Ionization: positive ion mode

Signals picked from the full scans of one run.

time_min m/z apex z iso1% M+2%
13.70 204.133 3.0e0 - - -
13.71 137.973 8.1e0 - - -
13.71 182.192 8.1e0 - - -
13.72 465.266 2.1e1 - - -
13.72 284.914 2.1e1 - - -
13.72 140.472 2.0e0 - - -
13.73 108.961 5.1e0 - - -
13.73 606.647 3.0e0 - - -
13.73 113.121 2.0e0 - - -
13.74 145.959 2.3e1 - - -
13.74 141.957 2.3e1 - - -
13.74 101.070 1.6e1 - - -
13.74 144.984 1.3e1 - - -
13.74 101.014 1.0e1 - - -
13.74 505.248 8.0e0 - - -
13.75 223.996 2.6e1 - - -
13.75 131.526 3.0e0 - - -
13.76 215.888 4.1e0 - - -
13.76 102.508 4.1e0 - - -
13.77 102.130 6.1e0 - - -
13.77 391.823 5.1e0 - - -
13.77 146.991 5.1e0 - - -
13.78 158.966 2.7e1 - - -
13.78 137.964 1.0e1 - - -
13.78 117.962 1.4e1 - - -
13.78 447.258 1.1e1 - - -
13.78 110.519 5.1e0 - - -
13.78 112.108 4.1e0 - - -
13.78 158.016 3.0e0 - - -
13.79 622.591 4.6e0 - - -
13.79 126.964 4.1e0 - - -
13.80 313.912 8.9e0 - - -
13.81 145.955 2.4e1 - - -
13.81 167.985 6.6e0 - - -
13.81 363.325 4.1e0 - - -
13.82 113.969 1.9e1 - - -
13.82 128.953 1.0e1 - - -
13.82 103.963 5.1e0 - - -
13.82 443.342 4.6e0 - - -
13.82 418.242 3.0e0 - - -
13.83 241.889 3.1e1 - - -
13.83 142.991 2.0e1 - - -
13.83 101.011 9.0e0 - - -
13.83 170.102 3.0e0 - - -
13.83 111.364 2.0e0 - - -
13.83 145.959 2.9e1 - - -
13.83 183.961 1.0e1 - - -
13.83 101.970 6.1e0 - - -
13.83 556.446 3.0e0 - - -
13.83 504.476 3.0e0 - - -
13.83 615.508 3.0e0 - - -
13.84 137.969 1.5e1 - - -
13.84 113.517 5.1e0 - - -
13.85 144.987 1.5e1 - - -
13.85 538.532 7.1e0 - - -
13.85 708.516 7.1e0 - - -
13.85 112.097 6.1e0 - - -
13.86 223.993 3.0e1 - - -
13.86 748.590 4.1e0 - - -
13.86 355.938 4.1e0 - - -
13.87 167.992 6.1e0 - - -
13.88 101.071 1.8e1 - - -
13.88 161.977 5.1e0 - - -
13.88 102.086 3.3e0 - - -
13.88 111.751 3.0e0 - - -
13.89 753.533 3.0e0 - - -
13.89 183.964 6.1e0 - - -
13.89 108.971 3.0e0 - - -
13.89 141.470 2.0e0 - - -
13.90 101.008 1.4e1 - - -
13.90 111.615 4.1e0 - - -
13.90 263.257 4.0e0 - - -
13.91 241.886 2.8e1 - - -
13.91 158.964 2.5e1 - - -
13.91 125.967 6.1e0 - - -
13.91 312.248 2.0e0 - - -
13.92 114.016 1.1e1 - - -
13.93 117.962 1.2e1 - - -
13.93 101.507 1.1e1 - - -
13.93 596.613 3.0e0 - - -
13.93 127.976 3.0e0 - - -
13.94 141.000 3.4e1 - - -
13.94 110.520 5.1e0 - - -
13.94 111.972 4.1e0 - - -
13.94 100.012 1.9e1 - - -
13.95 137.969 1.3e1 - - -
13.95 111.980 5.9e0 - - -
13.95 180.980 2.9e0 - - -
13.96 149.949 4.1e0 - - -
13.96 110.935 3.0e0 - - -
13.97 186.979 3.5e1 - - -
13.97 338.338 9.1e0 - - -
13.97 260.897 5.1e0 - - -
13.97 572.514 3.0e0 - - -
13.99 572.514 3.0e0 - - -
14.00 241.890 2.9e1 - - -
14.00 658.495 9.1e0 - - -
14.00 240.896 8.1e0 - - -
14.00 438.384 6.1e0 - - -
14.00 536.521 3.0e0 - - -
14.01 144.989 1.0e1 - - -
14.01 338.272 3.0e0 - - -
14.02 795.535 1.0e1 - - -
14.03 154.974 1.6e1 - - -
14.03 526.441 1.1e1 - - -
14.04 169.986 4.1e0 - - -
14.05 165.990 2.4e1 - - -
14.05 575.429 1.2e1 - - -
14.05 141.988 3.4e1 - - -
14.05 110.020 2.4e1 - - -
14.06 101.011 1.2e1 - - -
14.07 145.960 2.6e1 - - -
14.08 101.509 1.2e1 - - -
14.09 128.950 7.1e0 - - -
14.10 102.130 6.1e0 - - -
14.10 178.985 8.1e0 - - -
14.11 115.965 2.7e1 - - -
14.12 284.915 2.6e1 - - -
14.12 117.962 1.3e1 - - -
14.12 125.971 9.1e0 - - -
14.14 101.074 2.1e1 - - -
14.14 639.126 1.0e1 - - -
14.15 245.885 2.2e1 - - -
14.16 702.529 8.1e0 - - -
14.16 102.507 5.0e0 - - -
14.16 399.315 9.1e0 - - -
14.16 112.968 7.1e0 - - -
14.16 282.929 6.1e0 - - -
14.16 169.984 5.1e0 - - -
14.17 311.262 3.1e1 - - -
14.17 352.312 8.1e0 - - -
14.18 539.184 2.6e1 - - -
14.18 241.890 2.3e1 - - -
14.18 448.260 2.1e1 - - -
14.18 751.521 1.0e1 - - -
14.19 270.100 2.7e1 - - -
14.19 541.193 1.1e1 - - -
14.19 554.470 6.1e0 - - -
14.20 101.009 9.1e0 - - -
14.20 183.968 8.2e0 - - -
14.21 128.955 9.1e0 - - -
14.21 337.273 7.1e0 - - -
14.21 510.422 3.6e0 - - -
14.22 245.880 2.0e1 - - -
14.22 505.254 1.8e1 - - -
14.22 160.982 4.1e0 - - -
14.23 149.032 8.3e0 - - -
14.23 619.455 6.5e0 - - -
14.23 580.585 6.5e0 - - -
14.23 618.585 6.1e0 - - -
14.23 187.986 4.1e0 - - -
14.23 215.904 4.1e0 - - -
14.24 165.993 1.3e1 - - -
14.24 101.011 1.3e1 - - -
14.24 117.961 1.2e1 - - -
14.25 241.888 2.6e1 - - -
14.26 101.510 1.1e1 - - -
14.26 494.815 5.1e0 - - -
14.27 286.912 1.2e1 - - -
14.27 639.132 1.1e1 - - -
14.28 112.519 3.4e1 - - -
14.28 114.018 1.2e1 - - -
14.28 466.445 1.1e1 - - -
14.29 223.991 3.1e1 - - -
14.29 158.968 2.0e1 - - -
14.29 100.016 1.6e1 - - -
14.29 160.974 5.1e0 - - -
14.30 182.969 3.4e1 - - -
14.30 145.959 3.0e1 - - -
14.31 311.265 2.4e1 - - -
14.31 391.262 5.1e0 - - -
14.32 142.992 2.0e1 - - -
14.32 223.995 2.9e1 - - -
14.32 142.996 1.4e1 - - -
14.32 467.273 1.0e1 - - -
14.32 480.458 8.1e0 - - -
14.32 538.526 6.5e0 - - -
14.32 552.551 6.1e0 - - -
14.33 115.967 2.8e1 - - -
14.34 641.117 6.1e0 - - -
14.34 751.553 4.1e0 - - -
14.34 130.974 3.0e0 - - -
14.35 448.257 1.9e1 - - -
14.35 125.973 9.8e0 - - -
14.35 534.474 5.1e0 - - -
14.36 355.292 8.1e0 - - -
14.37 258.913 7.1e0 - - -
14.37 575.420 7.1e0 - - -
14.38 144.986 1.6e1 - - -
14.38 492.441 8.1e0 - - -
14.38 154.971 7.8e0 - - -
14.38 178.996 7.8e0 - - -
14.39 137.968 1.3e1 - - -
14.39 100.956 1.1e1 - - -
14.39 114.015 9.1e0 - - -
14.39 640.154 3.0e0 - - -
14.40 101.074 2.4e1 - - -
14.40 102.129 9.4e0 - - -
14.40 101.964 6.1e0 - - -
14.40 110.517 6.1e0 - - -
